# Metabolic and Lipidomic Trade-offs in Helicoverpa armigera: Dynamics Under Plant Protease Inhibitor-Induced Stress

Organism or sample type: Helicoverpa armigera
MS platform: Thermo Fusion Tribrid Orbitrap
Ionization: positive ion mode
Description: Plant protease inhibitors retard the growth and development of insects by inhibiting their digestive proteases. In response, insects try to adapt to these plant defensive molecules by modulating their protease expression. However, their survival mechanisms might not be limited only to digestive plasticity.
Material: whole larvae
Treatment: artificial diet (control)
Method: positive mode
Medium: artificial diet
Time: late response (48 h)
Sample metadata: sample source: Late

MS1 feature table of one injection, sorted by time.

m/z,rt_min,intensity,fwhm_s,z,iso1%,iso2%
659.558,13.24,2.0e5,10,-,-,-
738.660,13.24,1.6e5,13,1,39,-
768.671,13.24,1.2e5,13,-,-,-
851.674,13.24,7.3e4,11,-,-,-
1015.564,13.24,6.2e4,15,-,-,-
682.598,13.27,6.5e5,19,1,48,-
672.592,13.27,4.4e5,13,1,50,-
788.659,13.27,2.9e5,11,-,-,-
779.796,13.27,2.1e5,11,1,80,-
901.690,13.27,1.7e5,11,-,-,-
820.702,13.27,1.5e5,21,-,-,-
687.553,13.27,1.3e5,11,1,52,-
955.735,13.27,1.3e5,17,-,-,-
685.435,13.27,1.1e5,13,-,-,-
707.491,13.27,1.1e5,21,-,-,-
863.674,13.27,1.0e5,17,-,-,-
795.635,13.27,9.0e4,19,-,-,-
279.159,13.27,7.8e4,48,-,-,-
927.705,13.31,6.1e5,13,1,59,23
961.820,13.31,2.1e5,34,1,48,-
646.612,13.31,1.7e5,10,-,-,-
680.618,13.31,1.5e5,15,-,-,-
789.643,13.31,1.2e5,11,-,-,-
600.468,13.31,5.1e4,17,-,-,-
959.802,13.34,3.6e5,19,1,67,-
814.669,13.34,2.2e5,7,-,-,-
953.720,13.34,2.1e5,17,1,54,-
847.721,13.34,1.0e5,17,-,-,-
667.642,13.34,8.7e4,23,-,-,-
353.232,13.34,7.9e4,45,-,-,-
676.659,13.34,7.7e4,11,-,-,-
808.703,13.37,4.7e5,15,1,58,-
872.734,13.37,4.6e5,17,1,64,-
772.274,13.37,1.9e5,9,1,66,-
853.728,13.37,1.7e5,19,1,60,-
494.529,13.37,1.0e5,9,-,-,-
724.624,13.37,7.7e4,11,-,-,-
654.639,13.37,6.9e4,7,-,-,-
669.658,13.37,6.8e4,21,-,-,-
715.546,13.40,8.5e5,13,1,49,-
832.240,13.40,6.7e5,9,1,75,48
341.305,13.40,3.2e5,11,1,20,-
1032.672,13.40,2.1e5,11,1,84,-
1058.688,13.40,1.8e5,11,-,-,-
705.517,13.40,1.5e5,15,1,58,-
1037.627,13.40,1.4e5,9,1,43,-
877.690,13.40,1.2e5,23,1,58,-
773.504,13.40,9.7e4,11,-,-,-
714.606,13.40,7.0e4,9,-,-,-
884.854,13.40,6.9e4,7,-,-,-
783.534,13.43,3.7e5,11,1,40,-
708.614,13.43,2.6e5,19,1,52,-
663.532,13.43,2.6e5,13,1,49,-
625.577,13.43,2.5e5,11,1,40,-
827.661,13.43,1.8e5,21,-,-,-
670.598,13.43,1.6e5,13,1,50,-
846.718,13.43,1.5e5,26,-,-,-
919.508,13.43,1.1e5,13,-,-,-
1063.644,13.43,1.1e5,11,-,-,-
927.761,13.43,1.1e5,11,-,-,-
540.447,13.43,7.6e4,65,-,-,-
733.611,13.43,7.5e4,17,-,-,-
946.807,13.43,5.1e4,15,-,-,-
728.655,13.46,5.6e5,9,1,46,-
802.670,13.46,5.6e5,11,-,-,-
673.574,13.46,4.5e5,11,1,45,-
925.746,13.46,3.6e5,11,-,-,-
894.775,13.46,3.0e5,15,1,71,-
899.731,13.46,2.0e5,13,1,73,-
701.569,13.46,1.8e5,9,1,42,-
817.678,13.46,1.2e5,13,-,-,-
896.792,13.46,1.0e5,13,-,-,-
633.582,13.46,7.9e4,7,-,-,-
881.664,13.46,7.0e4,11,-,-,-
775.669,13.49,8.1e5,17,1,51,-
920.791,13.49,4.8e5,13,1,57,-
933.694,13.49,3.4e5,11,1,58,-
839.674,13.49,3.3e5,25,1,49,-
722.630,13.49,2.6e5,13,1,45,-
944.701,13.49,2.6e5,9,1,63,-
884.784,13.49,2.3e5,11,-,-,-
511.327,13.49,1.7e5,107,-,-,-
638.645,13.49,1.3e5,15,-,-,-
703.642,13.49,1.3e5,7,-,-,-
883.723,13.49,9.9e4,11,-,-,-
944.788,13.49,9.8e4,13,-,-,-
797.650,13.49,9.7e4,13,-,-,-
742.538,13.49,7.5e4,30,-,-,-
624.847,13.49,6.7e4,28,-,-,-
473.399,13.49,6.0e4,26,-,-,-
445.367,13.49,5.4e4,34,-,-,-
720.687,13.49,5.1e4,11,-,-,-
694.634,13.52,6.4e5,13,1,45,-
764.655,13.52,5.5e5,11,1,64,-
822.718,13.52,2.3e5,19,1,63,-
769.610,13.52,1.1e5,9,-,-,-
907.679,13.52,9.8e4,17,1,90,-
970.716,13.52,9.3e4,7,-,-,-
712.681,13.52,7.4e4,11,-,-,-
689.569,13.55,3.5e5,13,1,46,-
829.679,13.55,1.9e5,17,1,49,-
727.624,13.55,1.7e5,13,1,48,-
858.757,13.55,9.1e4,33,-,-,-
651.648,13.55,8.4e4,7,-,-,-
710.630,13.59,3.5e5,15,1,61,-
721.578,13.59,3.2e5,11,1,51,-
804.687,13.59,1.8e5,9,-,-,-
430.914,13.59,1.6e5,69,-,-,-
652.624,13.59,1.2e5,13,-,-,-
740.677,13.59,1.1e5,7,-,-,-
635.597,13.59,1.0e5,9,-,-,-
743.633,13.59,7.3e4,11,-,-,-
447.347,13.59,6.0e4,28,-,-,-
910.801,13.62,9.1e5,34,1,42,14
879.705,13.62,6.2e5,20,1,69,-
855.744,13.62,2.9e5,13,1,52,-
810.718,13.62,2.1e5,17,1,65,-
942.777,13.62,2.0e5,15,-,-,-
498.901,13.62,1.1e5,54,-,-,-
967.792,13.62,9.7e4,19,1,75,-
226.951,13.62,9.3e4,48,-,-,-
741.600,13.62,8.2e4,7,-,-,-
556.860,13.62,7.1e4,45,-,-,-
832.739,13.62,7.1e4,15,-,-,-
748.622,13.62,6.8e4,20,-,-,-
956.740,13.62,6.5e4,11,-,-,-
829.727,13.62,6.3e4,13,-,-,-
895.680,13.62,5.7e4,11,-,-,-
682.671,13.62,5.2e4,7,-,-,-
848.734,13.65,6.7e5,24,1,55,-
900.765,13.65,5.7e5,17,1,71,-
736.645,13.65,2.4e5,15,1,53,-
905.721,13.65,1.7e5,13,1,63,-
960.824,13.65,1.6e5,37,-,-,-
796.620,13.65,9.1e4,13,-,-,-
566.889,13.65,9.0e4,65,-,-,-
488.872,13.65,7.5e4,26,-,-,-
702.863,13.65,7.0e4,19,-,-,-
1002.869,13.65,6.1e4,15,-,-,-
838.630,13.68,4.4e5,15,1,52,-
853.689,13.68,2.1e5,22,1,70,-
420.885,13.68,1.3e5,32,-,-,-
700.624,13.68,1.2e5,11,-,-,-
965.778,13.68,1.1e5,13,1,82,-
910.720,13.68,8.5e4,11,-,-,-
634.876,13.68,7.7e4,32,-,-,-
352.897,13.68,6.7e4,13,-,-,-
841.690,13.71,8.3e5,20,1,50,-
652.660,13.71,6.9e5,13,1,43,15
907.260,13.71,3.0e5,9,-,-,-
883.679,13.71,2.6e5,13,1,66,-
846.292,13.71,2.1e5,9,1,57,-
807.828,13.71,1.5e5,11,1,65,-
909.258,13.71,1.2e5,9,-,-,-
727.643,13.71,8.5e4,13,-,-,-
599.380,13.71,8.1e4,39,-,-,-
906.617,13.71,7.7e4,13,-,-,-
692.835,13.71,5.9e4,30,-,-,-
906.259,13.74,3.1e5,11,-,-,-
845.723,13.74,2.7e5,11,1,64,-
832.702,13.74,2.3e5,22,1,45,-
873.744,13.74,2.1e5,15,-,-,-
792.639,13.74,2.1e5,28,-,-,-
824.734,13.74,1.9e5,11,1,57,-
1026.845,13.74,1.5e5,7,1,42,-
362.926,13.74,1.4e5,58,-,-,-
809.651,13.74,1.1e5,18,-,-,-
889.689,13.74,1.0e5,9,-,-,-
281.247,13.74,6.5e4,57,-,-,-
698.629,13.74,5.7e4,15,-,-,-
828.672,13.74,5.3e4,15,-,-,-
884.735,13.77,7.9e5,15,1,69,-
909.695,13.77,7.1e5,17,1,70,-
858.719,13.77,6.1e5,13,1,61,-
935.710,13.77,5.9e5,17,1,58,-
929.795,13.77,1.7e5,33,-,-,-
1052.860,13.77,1.7e5,13,1,60,-
961.708,13.77,1.6e5,15,1,60,-
770.666,13.77,1.3e5,7,-,-,-
222.190,13.77,1.2e5,13,-,-,-
956.805,13.77,9.2e4,17,-,-,-
222.441,13.77,7.4e4,7,-,-,-
621.393,13.77,6.5e4,15,-,-,-
320.287,13.77,6.2e4,30,-,-,-
228.944,13.77,5.7e4,7,-,-,-
888.715,13.80,4.3e5,17,1,42,-
888.724,13.80,3.5e5,9,1,51,-
888.817,13.80,2.7e5,15,1,57,-
750.660,13.80,2.6e5,15,1,41,-
889.717,13.80,1.9e5,15,-,-,-
987.724,13.80,1.3e5,9,1,69,-
724.645,13.80,1.1e5,20,-,-,-
228.694,13.80,9.4e4,17,-,-,-
955.808,13.80,8.4e4,15,-,-,-
222.193,13.80,8.3e4,17,-,-,-
940.796,13.80,8.3e4,15,-,-,-
601.519,13.80,7.2e4,20,-,-,-
311.258,13.80,7.1e4,28,-,-,-
948.822,13.80,6.3e4,26,-,-,-
228.697,13.80,5.9e4,15,-,-,-
